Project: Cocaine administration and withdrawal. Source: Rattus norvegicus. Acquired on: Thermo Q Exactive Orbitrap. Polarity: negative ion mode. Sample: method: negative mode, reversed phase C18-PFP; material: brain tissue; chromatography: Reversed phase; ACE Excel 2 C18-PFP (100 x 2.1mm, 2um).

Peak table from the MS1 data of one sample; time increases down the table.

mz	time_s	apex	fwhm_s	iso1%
857.5	321	4.8e4	5	-
726.6	321	4.7e4	3	-
585.4	321	4.2e4	3	-
898.4	321	4.0e4	4	-
595.3	321	2.0e6	1	28
700.6	321	4.2e4	5	-
859.7	322	4.8e4	2	60
315.3	322	4.2e4	1	-
327.2	322	2.7e6	2	28
520.5	322	1.1e5	4	38
630.6	322	5.6e4	3	-
481.3	322	1.0e6	2	38
582.7	322	1.0e6	2	-
348.9	322	9.7e4	2	38
634.9	322	8.5e4	3	23
631.7	322	7.9e4	3	-
513.4	322	7.5e4	2	-
636.0	322	6.4e4	3	36
625.2	322	5.8e4	3	-
386.9	322	5.4e4	2	-
798.3	322	4.6e4	2	-
810.2	322	4.5e4	3	-
903.1	322	4.2e4	3	-
956.6	322	4.1e4	3	-
824.7	322	4.0e4	2	-
400.9	322	4.0e4	3	-
532.9	322	4.0e4	2	-
279.3	323	5.6e7	2	19
303.2	323	2.1e7	2	24
558.9	323	5.1e6	2	-
606.8	323	8.5e5	2	35
324.9	323	7.2e5	2	27
558.1	323	6.0e5	2	-
339.3	323	3.6e5	2	18
561.1	323	2.7e5	1	-
605.7	323	2.1e5	2	-
557.2	323	1.9e5	3	-
899.2	323	9.9e4	3	-
760.6	323	9.8e4	2	32
784.9	323	9.7e4	2	-
